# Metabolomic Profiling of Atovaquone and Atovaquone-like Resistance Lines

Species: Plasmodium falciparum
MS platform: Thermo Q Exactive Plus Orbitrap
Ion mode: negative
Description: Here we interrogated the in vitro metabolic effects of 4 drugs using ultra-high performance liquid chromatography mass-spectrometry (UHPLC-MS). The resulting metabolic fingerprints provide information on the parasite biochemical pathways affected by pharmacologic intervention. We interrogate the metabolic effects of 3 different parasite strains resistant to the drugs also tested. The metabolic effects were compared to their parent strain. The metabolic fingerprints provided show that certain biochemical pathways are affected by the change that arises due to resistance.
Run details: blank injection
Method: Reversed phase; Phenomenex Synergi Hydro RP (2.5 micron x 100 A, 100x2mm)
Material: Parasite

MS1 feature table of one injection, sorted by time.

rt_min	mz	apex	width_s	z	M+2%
7.47	344.244	9.1e4	7	-	-
7.47	229.192	9.0e4	14	-	-
7.47	185.041	8.7e4	2	-	-
7.47	333.240	7.4e4	6	-	-
7.47	266.211	7.4e4	7	-	-
7.47	317.245	7.3e4	4	-	-
7.47	286.158	7.1e4	11	-	-
7.47	316.226	5.4e4	4	-	-
7.48	175.097	3.4e5	9	-	-
7.48	154.015	2.4e5	25	-	-
7.48	137.043	2.2e5	9	-	-
7.48	235.119	1.8e5	24	-	-
7.48	157.007	1.8e5	13	-	-
7.48	368.153	1.5e5	7	-	-
7.48	156.010	1.3e5	13	-	-
7.48	249.174	1.1e5	12	-	-
7.48	116.040	1.0e5	9	-	-
7.48	124.026	9.7e4	8	-	-
7.48	389.302	9.5e4	7	-	-
7.48	205.072	8.5e4	7	-	-
7.48	217.108	7.8e4	9	-	-
7.48	88.004	6.7e4	10	-	-
7.48	208.083	6.6e4	28	-	-
7.48	310.112	6.1e4	4	-	-
7.48	153.018	5.8e4	15	-	-
7.48	189.033	5.8e4	6	-	-
7.48	172.025	5.6e4	27	-	-
7.49	119.032	3.9e5	10	-	-
7.49	98.972	1.0e5	7	-	-
7.49	106.016	9.9e4	9	-	-
7.49	173.022	9.2e4	19	-	-
7.49	196.995	6.5e4	9	-	-
7.49	196.992	6.2e4	9	-	-
7.50	142.979	2.6e5	8	-	-
7.50	144.103	6.2e4	8	-	-
7.50	144.012	6.0e4	9	-	-
7.51	153.015	2.9e5	52	-	-
7.51	156.997	1.4e5	7	-	-
7.51	110.987	6.0e4	8	-	-
7.52	125.023	3.5e5	9	-	-
7.52	145.009	2.5e5	9	-	-
7.52	118.036	9.6e4	10	-	-
7.52	159.894	9.3e4	29	-	-
7.52	124.006	8.6e4	8	-	-
7.53	125.003	3.4e5	8	-	-
7.53	183.005	3.1e5	7	-	-
7.53	222.999	1.2e5	5	-	-
7.53	123.027	9.6e4	10	-	-
7.53	88.988	8.4e4	40	-	-
7.53	141.982	6.8e4	9	-	-
7.53	250.992	6.2e4	6	-	-
7.53	140.977	5.9e4	9	-	-
7.53	136.046	5.3e4	9	-	-
7.54	164.889	4.1e5	31	-	-
7.54	162.888	3.1e5	25	-	-
7.54	161.889	3.0e5	25	-	-
7.54	152.019	2.2e5	49	-	-
7.54	133.014	1.9e5	33	-	-
7.54	139.038	1.8e5	33	-	-
7.54	166.891	1.7e5	23	-	-
7.54	164.957	1.6e5	9	-	-
7.54	122.033	1.3e5	16	-	-
7.54	165.015	1.2e5	8	-	-
7.54	127.019	1.1e5	3	-	-
7.54	168.989	1.1e5	7	-	-
7.54	141.055	9.6e4	432	-	-
7.54	140.984	6.8e4	8	-	-
7.54	120.931	6.4e4	16	-	-
7.54	167.011	6.2e4	6	-	-
7.54	118.924	6.1e4	39	-	-
7.54	164.895	5.4e4	36	-	-
7.55	147.005	1.7e5	7	-	-
7.55	162.893	1.3e5	40	-	-
7.55	156.895	9.2e4	32	-	-
7.55	141.034	8.6e4	10	-	-
7.56	163.890	1.8e5	22	-	-
7.56	160.889	1.8e5	21	-	-
7.56	164.927	1.1e5	41	-	-
7.56	209.041	1.0e5	61	-	-
7.56	140.999	7.2e4	14	-	-
7.57	158.890	2.8e5	22	-	-
7.57	160.893	1.0e5	38	-	-
7.57	200.051	6.4e4	10	-	-
7.58	198.054	1.6e5	14	-	-
7.58	195.043	1.1e5	10	-	-
7.58	264.137	9.6e4	13	-	-
7.58	324.232	8.7e4	14	-	-
7.58	176.017	8.3e4	13	-	-
7.58	324.168	8.0e4	8	-	-
7.58	200.973	7.6e4	8	-	-
7.58	184.038	7.2e4	11	-	-
7.58	210.072	7.0e4	10	-	-
7.58	197.059	5.9e4	10	-	-
7.59	127.017	1.0e5	8	-	-
7.59	139.017	9.3e4	7	-	-
7.59	104.954	6.0e4	10	-	-
7.59	262.113	5.4e4	5	-	-
7.60	274.962	1.4e5	9	-	-
7.60	132.946	1.3e5	7	-	-
7.60	153.869	1.3e5	7	-	-
